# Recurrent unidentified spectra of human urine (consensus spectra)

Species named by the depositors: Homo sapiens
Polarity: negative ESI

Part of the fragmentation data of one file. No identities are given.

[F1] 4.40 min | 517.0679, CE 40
Product m/z | 79.9572 | 93.0344 | 172.9913
Abund | 29 | 162 | 1000

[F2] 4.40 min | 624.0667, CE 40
Product m/z | 79.9573 | 172.9914 | 176.0353 | 178.0510 | 258.0081
Abund | 26 | 54 | 42 | 225 | 1000

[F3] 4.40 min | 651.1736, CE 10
Product m/z | 172.9913 | 651.1716
Abund | 1000 | 34

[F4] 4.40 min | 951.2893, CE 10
Product m/z | 96.9590 | 951.2863
Abund | 1000 | 435

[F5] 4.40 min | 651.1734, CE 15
Product m/z | 172.9913
Abund | 1000

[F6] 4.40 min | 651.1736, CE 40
Product m/z | 79.9572 | 93.0345 | 172.9914
Abund | 24 | 143 | 1000

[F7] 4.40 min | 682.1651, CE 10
Product m/z | 175.0246 | 258.0081 | 338.0884 | 343.0673
Abund | 28 | 47 | 1000 | 627

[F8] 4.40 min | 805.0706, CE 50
Product m/z | 96.9579 | 106.9415 | 111.0065 | 114.9466 | 130.9415 | 151.8852 | 152.8929 | 156.9572 | 158.9365 | 166.9086 | 168.8879 | 172.9522 | 178.9088 | 179.8802 | 184.9522 | 186.9315 | 194.9036 | 200.9471 | 206.9036 | 209.8908 | 210.8986 | 222.8986 | 224.8777 | 237.8857 | 238.8938 | 246.9529 | 250.8937 | 263.9947 | 301.9411 | 398.0165
Abund | 146 | 23 | 54 | 71 | 144 | 27 | 1000 | 52 | 90 | 38 | 511 | 22 | 23 | 21 | 531 | 101 | 55 | 23 | 98 | 76 | 386 | 232 | 38 | 33 | 54 | 206 | 81 | 36 | 180 | 48

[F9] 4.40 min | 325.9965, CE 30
Product m/z | 176.0352 | 178.0509 | 258.0079
Abund | 41 | 174 | 1000

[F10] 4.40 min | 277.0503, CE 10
Product m/z | 80.9647 | 134.0368 | 233.1544 | 277.0499
Abund | 20 | 6 | 5 | 1000

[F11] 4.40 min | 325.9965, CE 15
Product m/z | 258.0080 | 325.9961
Abund | 1000 | 29

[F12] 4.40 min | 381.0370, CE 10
Product m/z | 96.9594 | 260.0231 | 261.0266 | 282.0049 | 381.0354
Abund | 1000 | 90 | 26 | 47 | 178

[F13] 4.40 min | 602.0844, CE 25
Product m/z | 172.9913 | 178.0508 | 258.0080
Abund | 96 | 21 | 1000

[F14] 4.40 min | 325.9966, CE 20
Product m/z | 258.0080
Abund | 1000

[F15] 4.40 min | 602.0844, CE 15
Product m/z | 172.9913 | 258.0080
Abund | 54 | 1000

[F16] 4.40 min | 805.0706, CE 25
Product m/z | 96.9581 | 152.8931 | 168.8880 | 184.9524 | 200.9473 | 210.8987 | 222.8988 | 238.8938 | 250.8938 | 254.8887 | 264.9094 | 301.9412 | 325.9003 | 326.9099 | 327.9129 | 344.9205 | 398.0165 | 476.9657 | 477.9730 | 478.9760
Abund | 32 | 119 | 115 | 27 | 31 | 557 | 143 | 38 | 68 | 96 | 399 | 148 | 24 | 616 | 33 | 190 | 75 | 225 | 1000 | 117

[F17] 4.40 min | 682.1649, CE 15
Product m/z | 113.0243 | 172.9913 | 175.0247 | 258.0080 | 338.0884 | 343.0673
Abund | 83 | 31 | 84 | 66 | 1000 | 513

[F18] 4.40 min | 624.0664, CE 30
Product m/z | 172.9914 | 178.0509 | 258.0080
Abund | 42 | 22 | 1000

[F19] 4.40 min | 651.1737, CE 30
Product m/z | 93.0344 | 172.9913
Abund | 34 | 1000

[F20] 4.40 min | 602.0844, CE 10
Product m/z | 172.9915 | 258.0080
Abund | 47 | 1000

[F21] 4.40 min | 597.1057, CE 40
Product m/z | 79.9573 | 145.0618 | 167.0349 | 172.9914 | 176.0353 | 178.0510 | 258.0081
Abund | 29 | 24 | 24 | 45 | 43 | 264 | 1000

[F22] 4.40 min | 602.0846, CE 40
Product m/z | 79.9573 | 172.9914 | 176.0353 | 178.0510 | 258.0081
Abund | 28 | 123 | 46 | 277 | 1000

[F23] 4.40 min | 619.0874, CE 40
Product m/z | 79.9573 | 172.9914 | 176.0354 | 178.0510 | 258.0081 | 321.0597
Abund | 21 | 28 | 44 | 203 | 1000 | 30

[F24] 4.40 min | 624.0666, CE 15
Product m/z | 172.9914 | 258.0080 | 448.0326 | 624.0645
Abund | 62 | 1000 | 22 | 304

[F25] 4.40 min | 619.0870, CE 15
Product m/z | 172.9913 | 258.0078 | 259.0116 | 338.0885 | 365.0491 | 619.0852
Abund | 147 | 1000 | 40 | 22 | 483 | 729

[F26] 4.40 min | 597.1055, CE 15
Product m/z | 258.0079 | 343.0671
Abund | 1000 | 31

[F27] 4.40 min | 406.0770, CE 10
Product m/z | 172.9914 | 258.0081 | 311.9274 | 338.0886 | 359.9332 | 360.0704 | 360.9314 | 361.0741 | 406.0762
Abund | 134 | 252 | 23 | 783 | 56 | 1000 | 68 | 24 | 905

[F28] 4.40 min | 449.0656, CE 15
Product m/z | 172.9914 | 449.0643
Abund | 1000 | 133

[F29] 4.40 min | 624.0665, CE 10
Product m/z | 172.9914 | 258.0079 | 427.9833 | 624.0641
Abund | 68 | 366 | 12 | 1000

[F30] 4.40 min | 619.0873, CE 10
Product m/z | 172.9913 | 258.0078 | 259.0113 | 365.0491 | 619.0853
Abund | 91 | 189 | 28 | 176 | 1000

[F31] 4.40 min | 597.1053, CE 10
Product m/z | 258.0079 | 343.0672
Abund | 1000 | 43

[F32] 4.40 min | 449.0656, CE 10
Product m/z | 172.9914 | 302.9491 | 359.1036 | 449.0643
Abund | 1000 | 29 | 34 | 931

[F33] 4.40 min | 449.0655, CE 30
Product m/z | 93.0344 | 172.9913
Abund | 39 | 1000

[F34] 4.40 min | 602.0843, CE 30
Product m/z | 172.9914 | 178.0509 | 258.0079
Abund | 88 | 36 | 1000

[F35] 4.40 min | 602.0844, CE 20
Product m/z | 172.9914 | 258.0079
Abund | 59 | 1000

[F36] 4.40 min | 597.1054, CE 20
Product m/z | 172.9914 | 253.0833 | 258.0079 | 343.0674
Abund | 24 | 24 | 1000 | 29

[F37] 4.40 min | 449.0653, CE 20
Product m/z | 172.9914 | 253.0834
Abund | 1000 | 21

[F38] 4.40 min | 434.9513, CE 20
Product m/z | 113.0242 | 172.9914 | 238.9692 | 258.0081 | 259.0115 | 266.9187
Abund | 22 | 1000 | 60 | 125 | 112 | 31

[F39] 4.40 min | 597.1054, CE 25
Product m/z | 172.9913 | 258.0079
Abund | 31 | 1000

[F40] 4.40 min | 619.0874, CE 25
Product m/z | 172.9914 | 258.0079 | 365.0493
Abund | 24 | 1000 | 66
